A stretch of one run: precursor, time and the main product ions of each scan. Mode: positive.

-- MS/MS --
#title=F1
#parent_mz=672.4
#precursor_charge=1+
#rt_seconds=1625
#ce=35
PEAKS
641.3 ... 4189
642.3 ... 1522
656.4 ... 10000

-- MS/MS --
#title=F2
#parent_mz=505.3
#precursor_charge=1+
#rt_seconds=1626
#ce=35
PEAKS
236.4 ... 1084
237.2 ... 2332
238.2 ... 1533
254.4 ... 3086
255.1 ... 10000
256.1 ... 6055
272.9 ... 654
288.1 ... 1109
289.2 ... 1433
290.2 ... 656
309.1 ... 797
310.2 ... 531
326.4 ... 503
327.1 ... 681
328.0 ... 548
398.6 ... 478
453.2 ... 515
462.1 ... 498
470.8 ... 1296
472.0 ... 419
487.4 ... 561
488.8 ... 7441
489.9 ... 2365

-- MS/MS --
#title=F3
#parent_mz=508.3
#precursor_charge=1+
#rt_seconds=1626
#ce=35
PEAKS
238.4 ... 429
239.2 ... 793
255.8 ... 1152
257.0 ... 2527
289.1 ... 1641
290.1 ... 10000
404.3 ... 890
420.3 ... 1722
462.4 ... 1053
463.3 ... 1663
464.2 ... 442
489.5 ... 1567
490.5 ... 3047
491.2 ... 1626

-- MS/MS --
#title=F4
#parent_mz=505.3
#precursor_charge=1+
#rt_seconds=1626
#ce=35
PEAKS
236.5 ... 989
237.2 ... 1421
253.2 ... 680
254.1 ... 2727
255.0 ... 6616
272.7 ... 1451
288.1 ... 6924
309.1 ... 630
323.3 ... 624
326.6 ... 936
327.2 ... 1436
377.3 ... 725
398.7 ... 645
401.9 ... 1169
417.4 ... 716
418.3 ... 2434
425.1 ... 782
442.8 ... 1186
444.4 ... 804
459.9 ... 1505
461.3 ... 2952
469.5 ... 634
470.4 ... 1715
471.1 ... 1118
477.4 ... 1619
487.4 ... 3071
488.5 ... 10000
489.3 ... 1921

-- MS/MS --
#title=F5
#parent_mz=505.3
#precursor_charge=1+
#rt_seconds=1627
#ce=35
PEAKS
200.0 ... 1097
201.4 ... 946
236.1 ... 1012
254.0 ... 10000
287.2 ... 6997
320.4 ... 1024
324.2 ... 872
325.5 ... 1050
327.2 ... 3367
328.3 ... 3074
345.3 ... 1219
364.2 ... 1108
377.0 ... 2157
378.1 ... 825
379.1 ... 1202
380.2 ... 945
397.9 ... 1833
417.1 ... 1321
444.3 ... 940
451.5 ... 2546
460.3 ... 4309
461.6 ... 4734
469.5 ... 1320
470.4 ... 2825
477.4 ... 1101
486.8 ... 2969
487.6 ... 9106
489.6 ... 1248

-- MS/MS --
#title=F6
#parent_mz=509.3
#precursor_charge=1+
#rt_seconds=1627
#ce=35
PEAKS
257.1 ... 608
258.1 ... 617
290.2 ... 2783
291.1 ... 10000
405.2 ... 962
421.3 ... 1810
464.3 ... 681
490.3 ... 461
491.3 ... 1029

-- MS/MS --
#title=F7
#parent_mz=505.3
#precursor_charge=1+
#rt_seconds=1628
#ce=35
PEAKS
237.0 ... 2786
238.1 ... 1580
254.1 ... 2333
255.1 ... 10000
256.0 ... 5708
272.9 ... 496
288.2 ... 881
289.2 ... 1489
290.2 ... 604
309.0 ... 837
310.2 ... 749
327.0 ... 880
328.1 ... 541
398.9 ... 603
470.4 ... 458
471.1 ... 484
488.1 ... 1038
488.9 ... 4851
489.9 ... 2433

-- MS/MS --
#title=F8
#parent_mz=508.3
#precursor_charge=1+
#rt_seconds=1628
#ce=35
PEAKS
239.1 ... 936
256.0 ... 1293
257.0 ... 4124
289.1 ... 1484
290.1 ... 10000
404.3 ... 836
420.3 ... 1417
463.4 ... 558
490.8 ... 3118

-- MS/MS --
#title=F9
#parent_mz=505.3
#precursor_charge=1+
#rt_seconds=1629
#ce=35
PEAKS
217.4 ... 939
235.3 ... 849
255.0 ... 957
271.0 ... 1053
287.4 ... 1064
288.2 ... 10000
322.3 ... 1049
323.4 ... 822
325.7 ... 1274
328.2 ... 1925
335.1 ... 1307
340.2 ... 628
353.5 ... 745
359.1 ... 1570
378.3 ... 798
379.5 ... 681
381.4 ... 734
391.1 ... 1208
402.2 ... 7676
403.7 ... 765
404.3 ... 1268
443.4 ... 1393
461.4 ... 5688
462.4 ... 1531
477.7 ... 2659
478.3 ... 3745
488.2 ... 2559
489.4 ... 1063

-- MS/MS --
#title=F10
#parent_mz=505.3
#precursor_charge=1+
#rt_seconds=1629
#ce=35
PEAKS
149.1 ... 1437
253.7 ... 1697
255.4 ... 1561
287.1 ... 10000
294.9 ... 632
297.1 ... 733
313.4 ... 1252
316.3 ... 1077
327.3 ... 1791
328.4 ... 2026
335.2 ... 673
357.5 ... 705
358.3 ... 1301
361.3 ... 1570
378.6 ... 608
379.4 ... 2607
385.8 ... 653
424.3 ... 632
460.5 ... 718
461.5 ... 3164
462.5 ... 585
463.6 ... 507
469.4 ... 788
472.5 ... 1072
477.0 ... 2798
486.5 ... 1182
487.4 ... 4067
488.3 ... 1675

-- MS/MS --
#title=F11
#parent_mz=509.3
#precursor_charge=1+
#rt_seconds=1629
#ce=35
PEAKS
258.0 ... 757
290.2 ... 2534
291.2 ... 10000
405.2 ... 1044
421.3 ... 1583
464.3 ... 483
491.9 ... 556

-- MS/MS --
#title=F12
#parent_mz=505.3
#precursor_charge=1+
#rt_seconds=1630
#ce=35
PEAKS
236.3 ... 504
237.0 ... 2450
238.1 ... 1841
254.1 ... 1917
255.1 ... 10000
256.1 ... 6157
272.5 ... 404
273.5 ... 404
288.2 ... 778
289.2 ... 1506
290.2 ... 797
309.1 ... 846
310.2 ... 718
326.9 ... 865
328.1 ... 501
398.8 ... 471
470.6 ... 621
471.3 ... 451
487.9 ... 907
488.9 ... 5586
489.8 ... 1927

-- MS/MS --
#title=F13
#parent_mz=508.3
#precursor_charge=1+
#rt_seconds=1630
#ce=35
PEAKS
238.2 ... 481
239.0 ... 1458
256.2 ... 1531
257.1 ... 4670
289.2 ... 2111
290.1 ... 10000
311.0 ... 569
329.1 ... 417
404.3 ... 1086
420.3 ... 1599
463.3 ... 466
489.7 ... 538
490.3 ... 742
490.9 ... 2888

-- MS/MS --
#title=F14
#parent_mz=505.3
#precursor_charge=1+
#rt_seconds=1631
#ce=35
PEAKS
204.4 ... 818
288.2 ... 10000
325.5 ... 404
337.4 ... 916
338.2 ... 1116
378.4 ... 717
382.2 ... 856
418.3 ... 1962
461.5 ... 482
462.3 ... 3640
463.4 ... 2167
474.3 ... 1656
475.4 ... 1205
477.1 ... 935
479.0 ... 1357
481.2 ... 2214

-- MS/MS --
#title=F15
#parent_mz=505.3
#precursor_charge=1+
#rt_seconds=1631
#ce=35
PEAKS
199.4 ... 1010
236.3 ... 418
241.2 ... 1002
249.2 ... 1092
251.1 ... 662
253.5 ... 1262
254.1 ... 5283
265.3 ... 693
271.7 ... 3098
287.2 ... 10000
298.3 ... 1594
308.5 ... 465
326.1 ... 3452
328.5 ... 807
357.2 ... 1132
361.1 ... 2607
381.4 ... 1949
401.6 ... 789
406.2 ... 764
417.1 ... 1000
434.4 ... 421
459.6 ... 822
460.4 ... 4980
464.0 ... 886
473.3 ... 803
486.0 ... 1935
487.2 ... 2454
488.1 ... 4854

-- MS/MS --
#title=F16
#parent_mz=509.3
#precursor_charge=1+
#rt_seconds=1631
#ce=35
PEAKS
290.1 ... 4456
291.1 ... 10000
404.3 ... 533
405.3 ... 953
420.2 ... 553
421.3 ... 1586
464.4 ... 632
490.9 ... 424

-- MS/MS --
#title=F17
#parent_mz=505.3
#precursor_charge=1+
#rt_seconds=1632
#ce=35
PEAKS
236.2 ... 508
237.1 ... 2554
238.1 ... 1849
254.3 ... 1927
255.0 ... 10000
256.1 ... 6509
272.9 ... 493
288.1 ... 1036
289.2 ... 1719
290.2 ... 947
309.0 ... 805
310.2 ... 798
327.0 ... 604
328.1 ... 730
398.2 ... 441
398.9 ... 436
470.4 ... 432
471.1 ... 671
488.1 ... 1655
488.9 ... 4724
489.9 ... 2257

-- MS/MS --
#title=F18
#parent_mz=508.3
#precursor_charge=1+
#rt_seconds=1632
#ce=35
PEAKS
239.1 ... 1071
256.2 ... 1481
257.1 ... 3750
289.2 ... 1943
290.1 ... 10000
311.1 ... 473
404.3 ... 943
420.3 ... 1417
489.8 ... 759
490.8 ... 2644

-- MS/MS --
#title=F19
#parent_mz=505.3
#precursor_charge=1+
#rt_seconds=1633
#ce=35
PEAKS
128.1 ... 2620
157.1 ... 572
163.3 ... 474
288.2 ... 2700
345.4 ... 1719
353.0 ... 2130
358.3 ... 2041
361.3 ... 1068
362.1 ... 1874
366.2 ... 3069
367.2 ... 900
386.6 ... 897
412.4 ... 1123
418.4 ... 408
431.4 ... 3308
448.4 ... 1609
460.4 ... 1283
461.5 ... 10000
462.4 ... 8604
463.4 ... 1578
488.5 ... 6670

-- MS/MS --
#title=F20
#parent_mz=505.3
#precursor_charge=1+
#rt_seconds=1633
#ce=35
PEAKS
158.7 ... 922
245.0 ... 1547
246.5 ... 1245
252.2 ... 787
253.3 ... 3042
287.2 ... 7407
291.2 ... 4590
313.3 ... 1680
337.6 ... 2253
347.2 ... 2478
356.4 ... 4609
357.5 ... 2183
361.4 ... 6680
398.7 ... 2944
402.2 ... 1562
418.4 ... 1749
442.2 ... 2037
460.4 ... 4995
461.6 ... 6797
470.1 ... 6289
473.4 ... 8022
477.6 ... 2803
486.7 ... 3140
487.5 ... 10000
488.5 ... 2228

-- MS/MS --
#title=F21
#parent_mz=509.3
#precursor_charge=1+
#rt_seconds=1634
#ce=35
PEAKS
257.1 ... 421
290.1 ... 5273
291.1 ... 10000
404.2 ... 551
405.3 ... 1050
420.3 ... 739
421.3 ... 1525
464.3 ... 679
491.1 ... 495

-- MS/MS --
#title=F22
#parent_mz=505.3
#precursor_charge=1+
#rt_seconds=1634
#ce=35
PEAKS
216.8 ... 465
236.5 ... 895
237.1 ... 2272
238.0 ... 2048
254.3 ... 2065
255.0 ... 10000
256.0 ... 8169
272.9 ... 651
288.1 ... 984
289.2 ... 1672
290.2 ... 1041
309.2 ... 795
310.2 ... 837
326.9 ... 1153
328.0 ... 737
398.8 ... 739
399.7 ... 508
470.9 ... 616
472.1 ... 451
488.1 ... 1387
488.9 ... 6177
490.0 ... 2737

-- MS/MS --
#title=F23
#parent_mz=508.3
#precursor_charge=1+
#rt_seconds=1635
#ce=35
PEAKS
238.2 ... 523
239.1 ... 879
256.0 ... 1036
257.1 ... 3289
289.3 ... 1909
290.2 ... 10000
404.4 ... 1019
419.6 ... 528
420.3 ... 1680
463.4 ... 410
489.6 ... 403
490.2 ... 551
490.9 ... 2363

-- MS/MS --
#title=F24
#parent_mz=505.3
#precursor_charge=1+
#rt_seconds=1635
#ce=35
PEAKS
157.3 ... 440
203.2 ... 489
213.2 ... 444
254.9 ... 2333
288.2 ... 10000
329.5 ... 457
342.4 ... 592
344.6 ... 507
354.0 ... 468
356.5 ... 656
357.9 ... 1345
363.6 ... 622
385.2 ... 478
395.6 ... 510
402.1 ... 1014
417.4 ... 507
418.3 ... 1155
421.2 ... 565
425.3 ... 724
442.4 ... 582
443.3 ... 606
446.5 ... 507
460.6 ... 839
461.4 ... 3103
462.5 ... 763
470.3 ... 536
488.3 ... 2747
489.1 ... 1062

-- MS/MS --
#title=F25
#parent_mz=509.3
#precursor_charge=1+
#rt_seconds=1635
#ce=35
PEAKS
258.0 ... 569
290.1 ... 3003
291.1 ... 10000
405.3 ... 1000
420.4 ... 527
421.3 ... 1571
464.4 ... 552
491.0 ... 1118
492.0 ... 401

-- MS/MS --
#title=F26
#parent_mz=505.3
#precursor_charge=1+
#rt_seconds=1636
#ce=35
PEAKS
209.4 ... 840
236.2 ... 1481
253.9 ... 6445
287.2 ... 2659
292.3 ... 817
319.4 ... 985
325.7 ... 609
328.3 ... 863
338.3 ... 638
343.8 ... 687
347.3 ... 1514
350.5 ... 647
357.4 ... 1104
396.2 ... 1593
397.9 ... 686
401.4 ... 2411
417.3 ... 1788
424.3 ... 1072
428.8 ... 810
443.4 ... 614
446.2 ... 1012
451.7 ... 938
457.9 ... 735
460.3 ... 3770
469.5 ... 2505
473.4 ... 3345
477.5 ... 1103
487.5 ... 10000

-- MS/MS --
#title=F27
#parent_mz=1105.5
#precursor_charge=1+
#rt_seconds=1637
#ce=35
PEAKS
407.4 ... 799
435.3 ... 1665
453.2 ... 4604
471.3 ... 10000
489.3 ... 1102
603.1 ... 1261
628.7 ... 845
629.3 ... 7148
634.7 ... 975
635.3 ... 4124
646.4 ... 833
647.1 ... 3337
665.0 ... 9019
739.2 ... 1166
761.2 ... 1436
767.1 ... 1978
778.9 ... 883
792.6 ... 2334
793.2 ... 5947
808.7 ... 726
811.1 ... 3477
827.1 ... 3645
924.9 ... 2544
943.2 ... 1105
954.8 ... 1116
958.9 ... 1444
972.5 ... 1262
973.2 ... 1785

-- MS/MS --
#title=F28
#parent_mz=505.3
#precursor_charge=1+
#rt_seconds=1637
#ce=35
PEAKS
237.0 ... 922
238.1 ... 1161
254.2 ... 636
255.1 ... 2114
256.0 ... 4358
288.2 ... 2345
289.1 ... 10000
328.0 ... 605
335.1 ... 2092
337.3 ... 848
395.0 ... 832
403.3 ... 989
406.8 ... 643
410.3 ... 2864
418.4 ... 889
419.3 ... 2198
420.3 ... 737
434.2 ... 726
452.3 ... 1322
461.3 ... 1104
462.3 ... 1216
470.5 ... 622
471.4 ... 857
481.1 ... 5039
482.2 ... 906
488.2 ... 2253
489.2 ... 4148
490.1 ... 1667

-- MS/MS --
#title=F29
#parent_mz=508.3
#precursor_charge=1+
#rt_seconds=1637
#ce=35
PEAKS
239.2 ... 603
255.9 ... 841
257.0 ... 1674
289.2 ... 3174
290.2 ... 10000
322.7 ... 424
335.1 ... 2778
337.2 ... 591
346.4 ... 798
395.0 ... 767
401.2 ... 415
404.3 ... 942
408.5 ... 509
410.4 ... 1698
419.4 ... 1615
420.4 ... 1354
434.3 ... 1354
440.4 ... 553
452.5 ... 1145
462.3 ... 703
463.4 ... 1478
472.0 ... 466
472.7 ... 448
481.0 ... 3376
482.0 ... 663
489.4 ... 1703
490.2 ... 1396
490.9 ... 1373

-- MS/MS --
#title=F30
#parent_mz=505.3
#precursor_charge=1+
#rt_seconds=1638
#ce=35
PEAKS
235.9 ... 676
237.1 ... 1481
254.2 ... 1794
255.0 ... 5244
272.2 ... 727
288.2 ... 6626
309.3 ... 799
326.8 ... 547
339.0 ... 710
377.7 ... 499
398.7 ... 435
402.3 ... 894
418.2 ... 1464
425.1 ... 748
432.6 ... 441
442.4 ... 416
453.2 ... 512
460.4 ... 843
461.3 ... 2333
462.4 ... 493
470.3 ... 635
471.0 ... 1174
486.1 ... 577
487.4 ... 2935
488.6 ... 10000
497.0 ... 757

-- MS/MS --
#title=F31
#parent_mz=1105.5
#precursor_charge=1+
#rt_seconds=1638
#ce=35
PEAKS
355.2 ... 956
542.6 ... 1320
613.9 ... 1704
664.1 ... 2386
685.8 ... 1063
739.8 ... 5010
763.9 ... 1803
771.8 ... 1251
772.8 ... 2083
774.7 ... 1520
775.7 ... 885
781.7 ... 1479
798.4 ... 1155
819.0 ... 1494
827.1 ... 2185
863.6 ... 1365
902.4 ... 2490
910.6 ... 1160
939.7 ... 3625
948.7 ... 7192
958.3 ... 1954
995.9 ... 1218
1010.7 ... 1057
1021.4 ... 1083
1043.3 ... 1803
1077.9 ... 2271
1087.6 ... 1056
1088.5 ... 10000

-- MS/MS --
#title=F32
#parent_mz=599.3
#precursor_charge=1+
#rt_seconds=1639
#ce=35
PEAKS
238.1 ... 2142
239.1 ... 1748
255.2 ... 1570
256.1 ... 2688
257.1 ... 1700
282.2 ... 1460
283.1 ... 2876
284.1 ... 2437
326.1 ... 2727
327.2 ... 3481
353.2 ... 1389
354.2 ... 1290
358.1 ... 1381
359.1 ... 1344
370.2 ... 2310
371.2 ... 6782
372.1 ... 6860
388.2 ... 3369
389.2 ... 7773
390.1 ... 5312
405.5 ... 1671
406.3 ... 5225
407.2 ... 10000
408.2 ... 6509
493.1 ... 1379
512.1 ... 2957
513.2 ... 2360
583.1 ... 2153

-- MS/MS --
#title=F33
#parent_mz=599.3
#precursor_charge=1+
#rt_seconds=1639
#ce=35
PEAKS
238.0 ... 1245
254.3 ... 1375
255.1 ... 1284
256.0 ... 1897
282.1 ... 1520
283.1 ... 2700
284.1 ... 1206
325.1 ... 2397
326.2 ... 4229
353.2 ... 1367
370.1 ... 5845
371.2 ... 8506
387.2 ... 1209
388.1 ... 6050
389.1 ... 7603
405.0 ... 1178
406.1 ... 10000
407.1 ... 8027
491.8 ... 1260
511.1 ... 2512
512.3 ... 3020
541.3 ... 1494
542.4 ... 2484
554.5 ... 1212
555.3 ... 2700
581.4 ... 1603
582.3 ... 4214
583.1 ... 1721

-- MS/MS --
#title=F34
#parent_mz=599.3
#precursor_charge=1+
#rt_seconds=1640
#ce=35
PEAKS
238.1 ... 1508
239.2 ... 1244
246.3 ... 1118
254.1 ... 1495
255.1 ... 1643
282.1 ... 2151
283.1 ... 1853
324.0 ... 1227
325.1 ... 3252
351.1 ... 1122
352.1 ... 1726
357.0 ... 1422
369.0 ... 5713
370.1 ... 10000
387.0 ... 5684
388.2 ... 9146
404.3 ... 1416
405.1 ... 5571
406.1 ... 9180
510.2 ... 1375
511.2 ... 4048
536.1 ... 1519
541.4 ... 2939
553.8 ... 2556
554.4 ... 3621
580.7 ... 2815
581.3 ... 8022
582.0 ... 1340

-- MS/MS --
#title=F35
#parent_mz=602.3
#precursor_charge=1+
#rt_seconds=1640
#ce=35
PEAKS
239.1 ... 1295
247.1 ... 1215
257.2 ... 1692
284.1 ... 2147
285.2 ... 1024
327.2 ... 2683
328.2 ... 1550
354.1 ... 1387
359.0 ... 1422
371.4 ... 2385
372.1 ... 6675
373.2 ... 2644
389.0 ... 1147
390.1 ... 8311
391.2 ... 2544
407.1 ... 2375
408.1 ... 10000
409.2 ... 1932
453.2 ... 1117
494.1 ... 1309
513.1 ... 3572
514.2 ... 2168
543.4 ... 2177
544.4 ... 2993
556.3 ... 1821
557.3 ... 2932
583.4 ... 3806
584.2 ... 2935

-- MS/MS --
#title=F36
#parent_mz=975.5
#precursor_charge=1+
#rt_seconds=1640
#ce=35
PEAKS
361.6 ... 1936
381.1 ... 3137
437.5 ... 5410
455.0 ... 5469
473.3 ... 3137
485.1 ... 2288
565.6 ... 2629
595.4 ... 4131
602.3 ... 1650
613.4 ... 5732
631.2 ... 6074
648.9 ... 3706
777.4 ... 2563
792.2 ... 3079
793.1 ... 3425
795.3 ... 1722
797.7 ... 2260
803.5 ... 1589
807.5 ... 4539
813.5 ... 1923
823.2 ... 1582
829.2 ... 9150
848.6 ... 6055
925.0 ... 2377
930.9 ... 8369
931.5 ... 2573
957.5 ... 10000
959.1 ... 2355

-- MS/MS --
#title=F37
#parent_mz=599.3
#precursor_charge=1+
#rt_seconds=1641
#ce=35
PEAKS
238.1 ... 2015
255.0 ... 1312
256.1 ... 2006
257.0 ... 1718
283.1 ... 2213
284.0 ... 1696
325.1 ... 1740
326.3 ... 2019
327.2 ... 1633
358.1 ... 1433
358.9 ... 1262
370.2 ... 3257
371.2 ... 7534
372.2 ... 5039
388.3 ... 3408
389.2 ... 7666
390.1 ... 5234
406.1 ... 6108
407.0 ... 10000
408.0 ... 5874
493.0 ... 1127
512.3 ... 2354
513.2 ... 1670
543.4 ... 1234
565.1 ... 2085
566.2 ... 1285
582.2 ... 1182
583.1 ... 2585

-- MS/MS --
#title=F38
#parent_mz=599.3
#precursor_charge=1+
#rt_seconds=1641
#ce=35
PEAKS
237.1 ... 1073
238.2 ... 1141
246.3 ... 1460
254.9 ... 1080
256.0 ... 1549
257.0 ... 1038
282.1 ... 1362
283.1 ... 2307
284.1 ... 1497
325.2 ... 1968
326.2 ... 3647
353.3 ... 2083
358.0 ... 1349
370.1 ... 4116
371.1 ... 8237
376.0 ... 1024
387.5 ... 1995
388.2 ... 5957
389.2 ... 7183
405.3 ... 1482
406.0 ... 6567
407.1 ... 10000
511.1 ... 1515
512.1 ... 3323
542.4 ... 2061
555.3 ... 3291
581.6 ... 3018
582.4 ... 5391

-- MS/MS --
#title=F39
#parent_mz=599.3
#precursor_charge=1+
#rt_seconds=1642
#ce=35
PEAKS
237.2 ... 1276
238.1 ... 1290
254.1 ... 1223
255.0 ... 1411
256.1 ... 955
282.1 ... 1301
283.1 ... 1730
324.3 ... 1958
325.2 ... 2148
351.2 ... 1030
352.3 ... 1465
356.5 ... 1082
358.2 ... 1071
369.0 ... 3699
370.1 ... 10000
387.2 ... 4897
388.1 ... 7266
405.2 ... 6357
406.1 ... 9238
492.1 ... 971
510.3 ... 2302
511.2 ... 3098
536.3 ... 1598
541.4 ... 1630
554.3 ... 7139
555.2 ... 1364
580.5 ... 2827
581.3 ... 9341

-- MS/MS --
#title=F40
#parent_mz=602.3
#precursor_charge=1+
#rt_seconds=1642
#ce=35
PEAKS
239.1 ... 1755
248.2 ... 1636
256.3 ... 1731
257.1 ... 2639
283.2 ... 1703
284.0 ... 2168
285.1 ... 1738
327.2 ... 3457
328.2 ... 2825
354.1 ... 2571
359.1 ... 2188
371.4 ... 2864
372.2 ... 8916
373.2 ... 6611
389.1 ... 1720
390.1 ... 8164
391.2 ... 6006
407.3 ... 2393
408.0 ... 10000
409.2 ... 8301
513.3 ... 2810
514.3 ... 4519
543.5 ... 2422
544.3 ... 5151
556.5 ... 2500
557.4 ... 6519
583.3 ... 4785
584.4 ... 9067

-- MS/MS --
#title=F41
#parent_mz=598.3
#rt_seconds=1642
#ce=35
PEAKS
254.0 ... 472
254.9 ... 464
280.2 ... 447
282.0 ... 453
323.3 ... 509
324.1 ... 1099
342.0 ... 515
343.1 ... 502
351.2 ... 949
357.1 ... 419
368.0 ... 731
369.2 ... 3472
385.6 ... 426
386.4 ... 1011
387.2 ... 2869
404.0 ... 1105
405.2 ... 3240
509.2 ... 510
510.2 ... 1440
535.3 ... 1787
540.3 ... 1176
553.2 ... 6724
554.3 ... 1978
580.2 ... 10000
581.2 ... 1699

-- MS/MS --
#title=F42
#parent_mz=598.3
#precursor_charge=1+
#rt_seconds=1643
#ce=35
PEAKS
246.2 ... 1794
255.0 ... 1998
256.1 ... 2649
282.1 ... 1821
283.2 ... 2710
325.3 ... 2583
326.3 ... 2683
358.0 ... 1595
369.5 ... 2029
370.2 ... 7456
371.2 ... 7109
387.4 ... 3743
388.2 ... 7046
389.1 ... 6357
405.3 ... 5767
406.1 ... 9282
407.0 ... 10000
511.3 ... 2739
512.2 ... 1791
554.3 ... 2347
555.3 ... 1719
556.2 ... 2107
564.3 ... 2534
565.2 ... 3147
580.4 ... 1982
581.5 ... 6802
582.3 ... 3831
583.3 ... 3110

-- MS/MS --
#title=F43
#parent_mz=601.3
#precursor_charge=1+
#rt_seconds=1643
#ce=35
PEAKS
238.2 ... 1106
247.1 ... 1082
256.1 ... 1310
283.1 ... 1078
284.1 ... 1212
326.1 ... 1682
327.2 ... 1565
353.0 ... 1079
354.2 ... 842
358.8 ... 1082
371.0 ... 6040
372.2 ... 3977
389.1 ... 6704
390.2 ... 3147
406.2 ... 1423
407.0 ... 6582
408.1 ... 3950
512.2 ... 2052
513.2 ... 1608
537.3 ... 892
538.2 ... 1315
542.4 ... 1099
543.4 ... 1888
555.2 ... 2451
556.3 ... 6006
557.3 ... 1146
582.2 ... 5381
583.2 ... 10000

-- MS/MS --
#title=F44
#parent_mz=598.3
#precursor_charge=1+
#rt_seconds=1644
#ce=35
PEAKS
237.2 ... 544
238.1 ... 474
246.2 ... 468
255.1 ... 747
256.2 ... 569
282.1 ... 883
283.0 ... 673
324.3 ... 649
325.1 ... 1096
352.3 ... 654
369.2 ... 1310
370.2 ... 3713
387.1 ... 1537
388.2 ... 4067
405.0 ... 2162
406.1 ... 4492
449.9 ... 543
492.0 ... 450
510.3 ... 483
511.2 ... 1924
536.3 ... 1505
541.3 ... 1292
554.2 ... 6592
555.3 ... 1333
563.9 ... 513
580.6 ... 844
581.3 ... 10000
582.3 ... 577

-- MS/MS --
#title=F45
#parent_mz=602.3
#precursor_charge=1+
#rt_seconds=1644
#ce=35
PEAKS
239.0 ... 1565
257.0 ... 1735
284.0 ... 2529
285.0 ... 1628
320.1 ... 1394
327.2 ... 2126
328.2 ... 2732
355.3 ... 1737
358.9 ... 1626
371.4 ... 1360
372.2 ... 5107
373.2 ... 6577
389.3 ... 1426
390.1 ... 4822
391.1 ... 5908
407.5 ... 2083
408.2 ... 6919
409.1 ... 6050
453.1 ... 1451
494.3 ... 1357
513.1 ... 2224
514.3 ... 4324
539.3 ... 1539
544.3 ... 6519
556.4 ... 2194
557.3 ... 6768
583.2 ... 2256
584.3 ... 10000

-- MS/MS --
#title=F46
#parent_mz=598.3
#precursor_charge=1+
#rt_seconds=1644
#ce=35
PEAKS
254.9 ... 538
281.0 ... 421
282.0 ... 640
324.1 ... 673
351.2 ... 678
368.5 ... 640
369.3 ... 2233
386.1 ... 587
387.1 ... 3010
405.1 ... 2761
449.2 ... 450
491.0 ... 585
509.5 ... 421
510.3 ... 867
535.3 ... 2153
536.3 ... 460
540.4 ... 1383
553.2 ... 7017
554.2 ... 3208
579.7 ... 1050
580.3 ... 10000
581.2 ... 1663

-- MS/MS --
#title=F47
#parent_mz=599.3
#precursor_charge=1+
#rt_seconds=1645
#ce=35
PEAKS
256.1 ... 2380
257.1 ... 1417
282.2 ... 1479
283.1 ... 1738
284.0 ... 1423
326.2 ... 1925
327.2 ... 1989
353.2 ... 1406
370.2 ... 1805
371.2 ... 6372
372.3 ... 3831
388.3 ... 3208
389.2 ... 6421
390.1 ... 4590
406.1 ... 3716
407.0 ... 10000
408.1 ... 6519
512.1 ... 1776
513.1 ... 1587
542.4 ... 1740
555.2 ... 2185
556.3 ... 2096
565.2 ... 3848
566.2 ... 2411
581.3 ... 2556
582.2 ... 3633
583.2 ... 3745
584.1 ... 1976

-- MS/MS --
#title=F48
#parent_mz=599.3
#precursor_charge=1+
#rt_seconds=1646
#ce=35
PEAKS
238.1 ... 1283
255.3 ... 945
257.1 ... 729
282.2 ... 834
283.1 ... 1276
284.2 ... 1095
324.3 ... 862
325.2 ... 727
326.2 ... 2959
353.1 ... 1147
370.1 ... 1364
371.1 ... 7305
388.4 ... 1786
389.1 ... 5903
405.8 ... 2407
407.1 ... 7578
492.8 ... 1098
511.2 ... 1265
512.3 ... 1953
537.3 ... 743
542.5 ... 2129
554.1 ... 752
555.3 ... 4395
556.3 ... 928
564.0 ... 745
581.5 ... 978
582.3 ... 10000
583.3 ... 1008

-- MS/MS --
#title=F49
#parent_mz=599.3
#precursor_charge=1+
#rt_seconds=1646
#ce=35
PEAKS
237.0 ... 806
238.1 ... 1003
254.0 ... 723
256.2 ... 651
281.0 ... 682
281.9 ... 1115
283.1 ... 829
324.3 ... 742
325.2 ... 2321
352.3 ... 836
370.1 ... 5557
387.5 ... 1427
388.2 ... 5542
405.1 ... 1331
406.1 ... 5435
467.4 ... 782
492.1 ... 698
510.1 ... 720
511.2 ... 3022
536.2 ... 2021
537.2 ... 855
541.3 ... 1541
553.2 ... 937
554.2 ... 4626
555.3 ... 2081
567.2 ... 723
581.2 ... 10000
582.1 ... 1588

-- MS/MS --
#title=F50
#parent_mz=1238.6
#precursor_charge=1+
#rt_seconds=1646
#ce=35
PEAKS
453.2 ... 2742
457.5 ... 5366
503.2 ... 7959
567.1 ... 2822
649.3 ... 4583
678.5 ... 4246
701.6 ... 2203
744.7 ... 2676
763.3 ... 3628
771.2 ... 3047
780.6 ... 3547
795.4 ... 3274
824.9 ... 7817
837.3 ... 2246
871.9 ... 2849
921.5 ... 2559
955.2 ... 2197
1035.7 ... 2289
1071.6 ... 3286
1081.9 ... 2610
1142.3 ... 2286
1148.5 ... 2299
1150.0 ... 2751
1175.6 ... 2345
1187.3 ... 2917
1192.9 ... 10000
1202.5 ... 2106
1219.4 ... 3674

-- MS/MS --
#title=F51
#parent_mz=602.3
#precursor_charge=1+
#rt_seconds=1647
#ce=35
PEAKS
239.1 ... 1930
256.3 ... 1797
257.2 ... 2349
284.2 ... 1365
285.1 ... 928
303.5 ... 1296
320.3 ... 1296
325.0 ... 955
328.1 ... 2856
355.2 ... 1558
372.5 ... 4087
373.3 ... 5469
389.9 ... 1587
391.1 ... 10000
408.1 ... 1333
409.0 ... 5283
453.3 ... 2051
470.4 ... 1687
471.1 ... 1365
494.9 ... 1294
513.4 ... 1415
514.3 ... 6113
539.2 ... 1174
544.3 ... 7520
557.2 ... 5254
566.7 ... 1095
584.3 ... 9570
585.4 ... 1227

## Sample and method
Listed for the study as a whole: Medicago truncatula, blank sample
MS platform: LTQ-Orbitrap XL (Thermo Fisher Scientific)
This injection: organism: Medicago truncatula; cultivar: Jemalong A17; treatment: 13C-labeled; tissue: shoot
Title: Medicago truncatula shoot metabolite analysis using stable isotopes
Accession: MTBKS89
